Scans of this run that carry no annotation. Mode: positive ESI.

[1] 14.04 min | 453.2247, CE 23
57.070   7; 71.086   4; 81.070   5; 95.085   4;
155.143   6; 183.174   3; 183.843   3; 268.224   3;
289.919   4; 449.436   4; 453.225   100

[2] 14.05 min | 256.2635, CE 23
256.186   1; 256.263   100

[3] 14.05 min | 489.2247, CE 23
289.160   1; 296.031   1; 309.174   1; 377.190   2;
418.994   1; 433.251   2; 489.225   100

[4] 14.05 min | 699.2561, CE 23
102.128   100; 123.955   14; 126.955   15; 221.084   26;
239.094   22; 295.104   21; 341.865   16; 370.120   23;
509.456   37; 607.229   16

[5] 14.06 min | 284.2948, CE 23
284.295   100

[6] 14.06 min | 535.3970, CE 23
117.089   1; 147.069   1; 272.212   1; 281.052   2;
299.062   3; 315.786   1; 318.130   1; 338.128   1;
496.493   1; 535.397   100

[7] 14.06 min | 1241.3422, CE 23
210.771   9; 216.913   10; 221.084   45; 223.064   21;
225.043   34; 227.024   10; 239.095   33; 240.097   11;
281.051   12; 295.103   13; 299.062   57; 300.062   12;
355.070   100; 356.070   40; 357.069   23; 359.028   22;
360.026   13; 369.123   12; 371.102   30; 415.037   18;
429.090   56; 430.090   29; 431.088   19; 474.716   10;
503.107   16; 831.615   11; 844.984   9

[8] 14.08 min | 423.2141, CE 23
69.987   1; 89.060   2; 90.952   1; 93.871   1;
133.086   2; 413.780   1; 423.214   100

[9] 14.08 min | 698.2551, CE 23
73.939   17; 102.128   100; 221.085   42; 225.043   20;
239.095   39; 295.104   73; 303.034   15; 313.115   17;
313.159   17; 369.122   42; 397.333   25; 457.426   17;
509.455   44

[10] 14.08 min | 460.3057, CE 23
74.049   65; 90.009   63; 114.060   63; 158.877   62;
213.269   66; 432.869   77; 460.304   100

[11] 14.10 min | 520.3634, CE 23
62.776   85; 74.111   99; 76.489   92; 139.516   81;
143.609   87; 154.118   100; 273.817   80; 400.427   86

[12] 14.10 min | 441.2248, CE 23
280.696   1; 416.417   1; 441.224   100

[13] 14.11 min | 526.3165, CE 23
55.986   17; 89.060   27; 240.068   16; 264.105   15;
273.796   18; 327.202   37; 333.958   20; 441.225   100

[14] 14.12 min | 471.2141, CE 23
65.917   3; 81.934   2; 108.069   3; 203.240   3;
204.242   3; 237.134   3; 373.018   3; 383.652   3;
414.964   3; 467.825   3; 471.214   100

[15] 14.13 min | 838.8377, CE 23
102.128   100; 135.903   24; 150.831   21; 165.980   24;
176.870   23; 191.090   22; 285.187   20; 376.405   24;
429.146   24

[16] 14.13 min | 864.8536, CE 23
102.128   100; 105.067   13; 141.119   11; 232.151   11;
430.988   13

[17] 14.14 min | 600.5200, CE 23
109.931   64; 110.969   56; 202.089   100; 358.133   54;
415.255   85; 466.708   51; 476.097   51

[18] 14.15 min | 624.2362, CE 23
130.172   71; 139.070   66; 224.741   74; 295.102   100;
418.055   73; 453.861   85; 487.209   83; 501.049   81

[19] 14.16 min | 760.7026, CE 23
149.045   12; 167.056   13; 184.073   64; 221.085   18;
225.043   7; 233.954   6; 239.095   26; 281.051   42;
282.052   12; 283.049   16; 295.103   9; 299.061   81;
300.063   41; 301.059   44; 355.069   29; 356.071   23;
357.068   17; 358.068   6; 359.029   17; 360.029   13;
361.026   18; 391.355   10; 392.358   10; 415.037   24;
416.039   18; 417.032   31; 429.089   26; 430.089   18;
431.087   32; 432.086   13; 463.528   6; 503.108   16;
504.109   13; 505.107   34; 506.109   14; 760.703   100

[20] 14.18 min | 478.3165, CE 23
117.997   85; 257.865   89; 309.094   96; 337.072   100;
432.389   91

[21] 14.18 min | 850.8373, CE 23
174.064   11; 214.104   10; 215.246   11; 474.834   12;
551.503   35; 577.519   100; 625.017   12; 728.961   12

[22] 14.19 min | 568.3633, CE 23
89.992   35; 134.985   37; 483.270   100; 489.887   43

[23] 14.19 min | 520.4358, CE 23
57.896   76; 100.100   88; 111.854   100; 151.913   84;
206.808   77; 265.051   75; 279.031   81; 501.845   88;
515.548   80

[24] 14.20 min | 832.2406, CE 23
143.857   5; 149.045   7; 219.906   5; 221.084   18;
225.042   6; 239.095   20; 281.051   11; 299.062   34;
355.070   100; 359.030   9; 384.281   7; 415.037   12;
429.088   21; 503.108   11

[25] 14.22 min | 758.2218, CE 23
149.045   6; 167.055   12; 184.073   7; 221.084   12;
225.043   8; 239.095   18; 281.051   29; 295.104   8;
299.062   100; 341.019   11; 355.070   38; 359.029   38;
415.036   41; 429.088   56; 503.108   57; 758.221   7

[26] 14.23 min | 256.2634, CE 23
256.186   1; 256.263   100

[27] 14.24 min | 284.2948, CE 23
284.295   100

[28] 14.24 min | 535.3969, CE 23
58.977   1; 131.049   1; 135.155   1; 135.934   1;
204.795   1; 242.772   1; 259.082   1; 281.051   2;
299.062   5; 370.214   1; 395.814   1; 431.379   1;
467.983   1; 535.396   100

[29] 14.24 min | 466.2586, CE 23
96.937   76; 154.968   81; 173.114   81; 371.311   100

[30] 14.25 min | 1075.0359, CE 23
262.822   100; 405.940   91; 498.609   78; 641.856   72;
689.689   76; 749.015   71

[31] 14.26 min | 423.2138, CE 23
74.921   1; 89.060   2; 130.055   1; 133.086   3;
136.010   1; 159.952   1; 289.089   1; 331.996   1;
423.214   100

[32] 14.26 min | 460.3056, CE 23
53.017   79; 82.945   100; 100.036   73; 196.942   83;
258.829   82; 413.057   92

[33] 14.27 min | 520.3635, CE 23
77.908   94; 83.120   100; 198.009   95; 218.748   88;
463.221   93

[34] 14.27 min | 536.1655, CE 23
132.116   20; 171.151   20; 183.135   20; 252.163   19;
281.052   35; 299.062   100; 415.037   44; 503.106   50

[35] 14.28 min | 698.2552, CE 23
102.127   100; 154.093   14; 221.084   54; 229.877   14;
239.095   63; 295.103   92; 369.123   58; 397.332   32;
453.394   17; 496.046   16; 500.339   17; 509.455   53;
537.489   19; 550.873   16; 674.485   16

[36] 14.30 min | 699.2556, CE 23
102.128   100; 103.131   12; 146.147   10; 148.168   11;
221.084   15; 222.086   12; 239.095   19; 247.239   12;
249.881   13; 295.104   16; 369.120   14; 370.121   20;
447.964   12; 473.488   15; 509.455   22; 537.490   24

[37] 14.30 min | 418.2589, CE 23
53.074   100; 66.932   83; 97.000   82

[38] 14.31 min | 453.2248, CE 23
57.070   4; 71.086   5; 74.051   3; 81.070   6;
95.085   4; 135.855   3; 137.049   3; 146.898   3;
214.932   3; 216.853   3; 223.032   4; 267.816   3;
275.835   4; 398.375   3; 453.224   100

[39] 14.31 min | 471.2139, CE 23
237.134   3; 471.214   100

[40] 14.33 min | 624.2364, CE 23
139.937   78; 151.862   78; 168.071   71; 216.853   67;
250.937   78; 274.136   87; 338.389   79; 351.676   79;
428.297   80; 443.822   100

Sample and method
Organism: Homo sapiens
Instrument: Thermo Orbitrap Exploris 240
Sample: material: cultured fibroblast cells; treatment: mock infection; time: 24 hours post infection; strain: HFF-hTERT fibroblasts; chromatography: Reversed phase; Phenomenex Kinetex C18 (100 x 2.1mm,2.6um); sample source: Primary human fibroblast cells (HFF)
Title: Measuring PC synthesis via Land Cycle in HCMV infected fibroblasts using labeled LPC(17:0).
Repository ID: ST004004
